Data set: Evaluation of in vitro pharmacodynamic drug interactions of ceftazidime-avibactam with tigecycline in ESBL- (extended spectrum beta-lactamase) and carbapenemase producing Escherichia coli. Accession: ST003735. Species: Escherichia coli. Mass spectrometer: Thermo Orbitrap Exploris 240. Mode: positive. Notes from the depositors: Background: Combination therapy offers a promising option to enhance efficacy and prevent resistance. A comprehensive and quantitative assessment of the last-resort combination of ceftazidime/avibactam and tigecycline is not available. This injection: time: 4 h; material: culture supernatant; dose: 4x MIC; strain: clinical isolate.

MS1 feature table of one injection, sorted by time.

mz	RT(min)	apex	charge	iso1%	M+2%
361.183	14.19	3.7e6	1	13	-
130.086	14.19	3.3e6	-	-	-
304.161	14.19	1.4e6	1	15	-
425.214	14.21	3.0e6	1	21	-
275.171	14.21	9.0e5	1	10	-
303.177	14.21	6.4e5	1	14	-
72.081	14.22	2.8e6	-	-	-
532.272	14.24	5.7e5	1	28	-
718.864	14.25	1.7e6	2	70	-
428.735	14.25	4.8e5	2	55	-
217.118	14.27	3.2e6	1	14	-
287.123	14.27	2.6e6	1	14	-
173.128	14.27	7.2e5	-	-	-
222.655	14.27	5.5e5	2	17	-
305.134	14.28	4.3e6	1	14	-
573.298	14.28	1.7e6	1	27	-
347.192	14.28	5.5e5	1	15	-
186.123	14.28	4.8e5	-	-	-
163.107	14.30	3.6e6	1	6	-
130.086	14.30	3.4e6	-	-	-
333.188	14.30	9.7e5	1	17	16
318.213	14.30	9.7e5	1	13	-
128.070	14.30	7.9e5	-	-	-
145.097	14.30	7.3e5	-	-	-
338.182	14.32	3.7e6	1	16	-
150.058	14.32	2.6e6	-	-	-
261.155	14.32	8.0e5	1	10	-
275.207	14.32	7.0e5	1	21	-
529.740	14.32	5.5e5	2	47	-
86.096	14.33	5.1e6	-	-	-
494.308	14.33	6.3e5	1	29	-
258.144	14.35	7.8e5	1	13	-
377.203	14.35	5.8e5	1	19	-
285.165	14.36	1.8e6	1	10	-
570.785	14.38	5.9e5	2	58	-
166.086	14.39	4.4e6	-	-	-
668.993	14.39	9.1e5	3	99	-
310.176	14.41	2.8e6	1	20	-
297.048	14.41	1.9e6	1	9	-
652.819	14.41	9.1e5	2	57	-
699.851	14.42	7.4e5	2	67	-
150.058	14.44	2.7e6	-	-	-
120.065	14.44	2.0e6	-	-	-
447.230	14.44	1.1e6	1	12	-
269.161	14.45	6.6e5	-	-	-
199.131	14.47	4.1e6	2	22	-
190.618	14.47	2.1e6	-	-	-
391.193	14.47	1.6e6	1	13	-
590.806	14.47	6.9e5	2	66	-
322.708	14.49	9.2e5	2	36	-
319.172	14.49	7.6e5	1	18	-
360.199	14.50	2.1e6	1	14	-
397.269	14.50	8.7e5	-	-	-
419.237	14.50	6.6e5	1	20	-
793.503	14.50	5.8e5	-	-	-
397.238	14.52	8.6e5	-	-	-
89.107	14.53	2.4e6	1	6	-
397.242	14.53	7.7e5	-	-	-
416.297	14.55	4.9e6	1	24	3
208.652	14.55	3.3e6	2	22	-
314.098	14.55	1.0e6	1	15	-
551.303	14.56	1.9e6	1	29	-
259.129	14.56	6.8e5	1	17	-
607.315	14.56	6.6e5	1	21	-
251.166	14.56	5.9e5	2	30	-
305.158	14.58	1.3e6	-	-	-
74.060	14.58	8.8e5	-	-	-
277.152	14.58	8.0e5	-	-	-
298.137	14.58	4.7e5	-	-	-
547.246	14.58	4.7e5	1	21	-
639.812	14.61	7.5e5	1	27	-
222.655	14.61	5.4e5	-	-	-
166.086	14.64	5.0e6	-	-	-
70.065	14.64	3.8e6	-	-	-
150.058	14.64	2.8e6	-	-	-
120.065	14.64	2.0e6	-	-	-
90.055	14.64	2.0e6	-	-	-
613.329	14.64	4.8e5	-	-	-
147.113	14.66	5.6e6	-	-	-
218.150	14.66	3.4e6	1	9	-
276.166	14.66	2.2e6	1	12	-
216.134	14.66	1.0e6	1	10	-
235.142	14.66	5.7e5	-	-	-
256.127	14.66	5.4e5	-	-	-
640.313	14.66	4.9e5	-	-	-
363.187	14.67	6.0e5	1	16	-
86.096	14.69	5.3e6	-	-	-
100.076	14.70	8.1e5	1	7	-
471.329	14.70	5.1e5	1	24	-
291.166	14.72	9.1e5	1	11	-
266.166	14.73	1.0e6	2	31	-
531.324	14.73	8.3e5	1	28	-
494.246	14.73	7.0e5	2	47	-
503.318	14.73	6.7e5	1	30	-
427.095	14.73	6.6e5	1	19	-
402.209	14.75	5.4e5	1	16	-
275.171	14.76	2.8e6	1	12	-
303.177	14.76	2.2e6	1	11	-
828.903	14.76	6.3e5	-	-	-
388.292	14.78	1.0e6	1	18	-
86.096	14.79	5.2e6	-	-	-
118.086	14.81	3.6e6	-	-	-
248.160	14.81	3.4e6	1	10	-
316.690	14.81	1.8e6	2	31	-
720.355	14.81	1.3e6	1	15	-
828.401	14.81	7.8e5	-	-	-
632.372	14.81	5.3e5	1	28	-
166.086	14.82	4.6e6	-	-	-
150.058	14.82	2.5e6	-	-	-
74.060	14.82	8.9e5	-	-	-
573.288	14.84	6.4e5	1	24	26
290.146	14.86	4.6e6	1	10	-
262.140	14.86	3.9e6	1	11	-
719.854	14.86	1.6e6	1	34	-
480.239	14.86	1.0e6	3	64	-
433.204	14.86	6.6e5	1	18	-
287.148	14.86	5.7e5	2	35	-
294.677	14.86	5.6e5	2	22	-
147.113	14.87	4.9e6	-	-	-
166.086	14.87	4.3e6	-	-	-
416.298	14.87	1.6e6	1	22	-
374.276	14.87	1.3e6	1	19	-
208.652	14.87	1.2e6	2	21	-
217.118	14.89	1.0e6	1	13	-
84.081	14.89	9.7e5	1	6	-
377.166	14.90	7.3e5	1	13	-
405.198	14.90	5.7e5	1	16	-
431.236	14.90	5.2e5	1	24	-
513.272	14.92	4.9e5	2	53	-
445.313	14.93	6.9e5	1	23	-
261.155	14.96	8.8e5	1	11	-
390.209	14.96	5.3e5	1	19	-
289.162	14.96	5.1e5	1	12	-
436.732	14.98	7.5e5	2	53	-
361.183	14.99	2.0e6	1	13	-
120.081	15.01	1.3e6	-	-	-
147.113	15.02	4.3e6	-	-	-
72.081	15.06	3.4e6	-	-	-
150.058	15.09	2.4e6	-	-	-
304.161	15.10	5.6e6	1	11	-
147.113	15.10	4.3e6	-	-	-
315.700	15.10	7.1e5	2	29	-
434.176	15.10	6.0e5	1	18	-
281.151	15.10	5.6e5	-	-	-
187.108	15.12	1.5e6	1	8	-
84.081	15.12	9.1e5	1	7	-
174.135	15.13	2.9e6	1	6	-
122.083	15.13	4.7e5	-	-	-
86.096	15.16	5.0e6	-	-	-
325.160	15.16	9.4e5	1	12	-
391.182	15.16	6.7e5	1	18	-
363.187	15.16	5.7e5	1	18	-
72.081	15.18	3.3e6	-	-	-
555.288	15.19	5.8e5	2	63	-
70.065	15.21	3.2e6	-	-	-
290.146	15.21	6.5e5	1	9	-
150.058	15.22	2.3e6	-	-	-
194.649	15.22	8.2e5	2	18	-
488.571	15.24	6.2e5	3	70	-
732.352	15.26	7.7e5	2	64	-
123.085	15.27	7.0e5	-	-	-
86.096	15.29	5.1e6	-	-	-
70.065	15.29	3.2e6	-	-	-
146.129	15.29	1.9e6	1	7	-
90.055	15.29	1.7e6	-	-	-
150.058	15.30	2.4e6	-	-	-
473.344	15.30	1.3e6	1	25	-
84.081	15.33	7.3e5	-	-	-
100.076	15.35	7.9e5	-	-	-
86.096	15.36	5.3e6	-	-	-
262.151	15.36	1.0e6	1	8	-
494.246	15.36	8.2e5	2	51	-
489.339	15.36	6.6e5	1	24	-
499.754	15.36	5.4e5	2	45	-
479.919	15.36	4.8e5	3	66	-
72.081	15.38	3.1e6	-	-	-
517.334	15.38	2.1e6	1	25	5
383.240	15.41	1.6e6	1	19	-
234.145	15.44	3.5e6	1	8	-
703.018	15.44	6.9e5	3	99	-
555.264	15.44	6.9e5	3	91	-
436.714	15.46	8.3e5	2	39	-
462.256	15.52	1.8e6	2	41	-
703.687	15.53	4.6e5	-	-	-
150.058	15.55	2.2e6	-	-	-
215.648	15.55	1.2e6	2	19	-
381.224	15.55	1.0e6	1	22	-
273.048	15.55	9.7e5	1	10	-
72.081	15.56	3.1e6	-	-	-
416.298	15.56	1.1e6	1	19	-
208.653	15.56	5.2e5	2	28	-
194.649	15.61	1.0e6	-	-	-
547.291	15.61	7.5e5	2	60	-
557.285	15.62	4.6e5	2	56	-
293.135	15.64	5.7e5	1	16	-
86.096	15.66	4.4e6	-	-	-
618.807	15.67	6.2e5	2	71	-
582.299	15.69	3.8e6	2	57	-
704.849	15.69	5.0e5	1	46	-
166.086	15.70	5.0e6	-	-	-
72.081	15.70	3.5e6	-	-	-
70.065	15.70	3.4e6	-	-	-
120.081	15.70	1.6e6	-	-	-
74.060	15.70	1.1e6	-	-	-
410.273	15.70	5.7e5	1	15	-
90.055	15.72	1.9e6	-	-	-
186.136	15.73	3.5e6	2	18	-
84.081	15.75	6.9e5	1	7	-
402.282	15.76	2.4e6	1	19	-
186.136	15.78	2.7e6	-	-	-
201.645	15.78	9.7e5	2	15	-
150.058	15.79	2.1e6	-	-	-
458.727	15.79	5.1e5	2	36	-
166.086	15.85	4.6e6	-	-	-
70.065	15.85	3.5e6	-	-	-
72.081	15.85	3.1e6	-	-	-
147.113	15.87	3.3e6	-	-	-
150.058	15.87	2.6e6	-	-	-
187.641	15.89	2.5e6	-	-	-
179.128	15.89	7.4e5	-	-	-
526.297	15.92	4.2e6	1	28	4
263.653	15.92	8.2e5	2	29	-
271.661	15.93	5.7e5	-	-	-
179.128	15.96	2.8e6	2	21	-
246.181	15.96	1.5e6	1	14	-
375.273	15.96	1.4e6	-	-	-
396.258	15.96	6.4e5	-	-	-
381.224	15.98	2.1e6	1	16	-
374.288	15.99	6.1e5	-	-	-
461.307	15.99	5.4e5	1	23	-
250.657	16.05	6.1e5	2	19	-
402.282	16.15	5.6e6	1	18	2
147.113	16.15	2.9e6	-	-	-
201.645	16.15	2.6e6	2	19	-
284.171	16.15	1.7e6	1	14	-
72.081	16.16	3.2e6	-	-	-
166.086	16.18	4.6e6	-	-	-
70.065	16.18	3.5e6	-	-	-
234.061	16.22	1.2e6	1	8	-
146.045	16.22	5.1e5	-	-	-
147.113	16.24	2.5e6	-	-	-
461.308	16.24	7.2e5	1	25	-
86.096	16.26	5.4e6	-	-	-
674.838	16.26	7.7e5	2	67	-
320.692	16.26	5.4e5	2	29	-
118.086	16.27	3.3e6	-	-	-
74.060	16.27	8.2e5	-	-	-
100.075	16.29	7.7e5	-	-	-
104.070	16.30	1.9e6	-	-	-
309.172	16.30	6.1e5	2	29	-
70.065	16.32	3.4e6	-	-	-
118.086	16.32	3.3e6	-	-	-
388.291	16.35	9.7e5	1	21	-
312.177	16.39	4.1e6	1	12	-
147.113	16.39	2.3e6	-	-	-
156.592	16.39	7.6e5	2	14	-
86.096	16.49	5.4e6	-	-	-
166.086	16.49	4.4e6	-	-	-
118.086	16.49	3.6e6	-	-	-
70.065	16.49	3.5e6	-	-	-
72.081	16.49	3.2e6	-	-	-
150.058	16.49	2.7e6	-	-	-
147.113	16.49	2.5e6	-	-	-
120.065	16.49	1.9e6	-	-	-
100.075	16.49	8.5e5	-	-	-
102.055	16.49	6.2e5	-	-	-
447.234	16.50	3.0e6	1	22	3
374.276	16.55	5.0e6	1	20	2
438.271	16.55	8.8e5	1	23	-
147.113	16.56	2.6e6	-	-	-
285.169	16.58	6.3e5	1	9	-
86.096	16.59	5.1e6	-	-	-
72.081	16.59	3.0e6	-	-	-
120.065	16.59	1.9e6	-	-	-
266.161	16.59	1.4e6	1	13	-
100.076	16.59	8.7e5	-	-	-
74.060	16.59	7.8e5	-	-	-
306.153	16.61	4.6e5	1	12	-
413.214	16.62	1.7e6	1	17	-
153.032	16.66	5.6e5	-	-	-
110.008	16.70	3.6e6	1	3	14
152.036	16.70	1.6e6	1	9	-
123.040	16.70	8.7e5	1	16	-
100.075	16.70	8.2e5	-	-	-
82.537	16.70	4.9e5	-	-	-
265.015	16.72	1.4e6	1	21	29
241.999	16.72	1.3e6	1	24	29
128.019	16.72	1.3e6	1	3	15
223.989	16.72	1.2e6	1	22	29
73.532	16.72	7.5e5	-	-	-
94.045	16.72	5.7e5	-	-	-
169.046	16.73	9.7e5	1	6	15
120.065	16.82	1.8e6	-	-	-
73.532	16.82	4.8e5	-	-	-
166.086	16.84	4.0e6	-	-	-
74.060	16.92	7.1e5	-	-	-
70.065	16.93	3.2e6	-	-	-
147.113	16.93	2.1e6	-	-	-
132.065	16.93	1.1e6	1	10	-
86.096	16.95	5.2e6	-	-	-
166.086	16.95	4.5e6	-	-	-
72.081	16.95	3.0e6	-	-	-
150.058	16.95	2.3e6	-	-	-
413.225	16.95	1.4e6	1	17	-
684.324	16.96	4.7e5	2	53	-
284.179	16.99	7.1e5	-	-	-
156.076	17.01	3.3e6	1	6	-
285.168	17.01	1.6e6	1	7	-
266.161	17.01	1.5e6	1	12	-
306.153	17.01	1.2e6	1	15	-
683.823	17.01	7.2e5	1	34	-
322.127	17.01	6.0e5	1	14	9
70.065	17.03	3.0e6	-	-	-
147.113	17.04	2.3e6	-	-	-
84.081	17.04	6.1e5	-	-	-
567.335	17.04	5.6e5	1	29	-
150.058	17.06	2.6e6	-	-	-
132.065	17.06	1.1e6	-	-	-
72.081	17.07	3.0e6	-	-	-
369.199	17.09	5.6e5	1	15	-
491.787	17.16	8.1e5	2	47	-
72.081	17.22	3.0e6	-	-	-
86.096	17.29	4.7e6	-	-	-
72.081	17.30	2.8e6	-	-	-
118.086	17.36	3.2e6	-	-	-
404.250	17.36	1.5e6	1	23	-
72.081	17.40	3.0e6	-	-	-
86.096	17.41	5.5e6	-	-	-
166.086	17.41	4.6e6	-	-	-
118.086	17.41	3.5e6	-	-	-
100.076	17.41	8.4e5	-	-	-
150.058	17.43	2.6e6	-	-	-
147.113	17.43	2.0e6	-	-	-
90.055	17.43	1.8e6	-	-	-
84.081	17.44	4.9e5	-	-	-
376.255	17.46	8.9e5	1	18	-
72.081	17.49	2.7e6	-	-	-
438.271	17.50	2.9e6	1	21	3
219.639	17.50	6.5e5	2	29	-
84.081	17.50	4.6e5	-	-	-
117.074	17.52	8.8e5	-	-	-
118.086	17.53	3.5e6	-	-	-
70.065	17.53	3.4e6	-	-	-
118.086	17.58	3.2e6	-	-	-
72.081	17.58	2.9e6	-	-	-
120.065	17.58	1.7e6	-	-	-
74.060	17.58	7.6e5	-	-	-
131.118	17.60	6.1e5	-	-	-
100.076	17.61	7.9e5	-	-	-
90.055	17.63	1.7e6	-	-	-
74.060	17.64	7.4e5	-	-	-
132.065	17.66	9.7e5	-	-	-
118.086	17.67	3.2e6	-	-	-
130.086	17.67	1.0e6	-	-	-
90.055	17.72	1.6e6	-	-	-
131.118	17.72	6.0e5	-	-	-
70.065	17.73	3.0e6	-	-	-
132.065	17.73	9.6e5	-	-	-
147.113	17.75	1.7e6	-	-	-
74.060	17.81	6.7e5	-	-	-
72.081	17.83	2.6e6	-	-	-
132.065	17.83	1.0e6	-	-	-
147.113	17.86	1.5e6	-	-	-
120.065	17.89	1.8e6	-	-	-
86.096	17.90	4.7e6	1	6	-
102.055	17.90	5.5e5	-	-	-
166.086	17.92	4.3e6	-	-	-
118.086	17.92	3.1e6	-	-	-
72.081	17.92	2.7e6	-	-	-
100.076	17.92	6.8e5	-	-	-
131.118	17.92	6.3e5	-	-	-
120.065	17.95	1.9e6	-	-	-
100.076	18.00	7.4e5	-	-	-
86.096	18.04	4.5e6	-	-	-
166.086	18.04	4.4e6	-	-	-
150.058	18.04	2.5e6	-	-	-
70.065	18.06	3.1e6	1	6	-
90.055	18.06	1.8e6	-	-	-
132.065	18.06	1.0e6	-	-	-
117.074	18.06	9.6e5	-	-	-
100.076	18.12	7.2e5	-	-	-
118.086	18.14	2.9e6	-	-	-
150.058	18.15	2.3e6	-	-	-
100.076	18.18	6.5e5	-	-	-
120.081	18.20	1.3e6	-	-	-
100.076	18.23	6.5e5	-	-	-
130.086	18.29	7.9e5	-	-	-
74.060	18.29	6.6e5	-	-	-
86.096	18.30	4.0e6	-	-	-
100.076	18.30	6.5e5	-	-	-
118.086	18.32	2.8e6	-	-	-
120.081	18.32	1.2e6	-	-	-
132.065	18.34	1.0e6	-	-	-
120.065	18.43	1.9e6	-	-	-
132.065	18.43	1.1e6	-	-	-
86.096	18.49	3.7e6	-	-	-
100.076	18.49	6.6e5	-	-	-
150.058	18.55	2.4e6	-	-	-
166.086	18.57	4.2e6	-	-	-
118.086	18.57	2.7e6	-	-	-
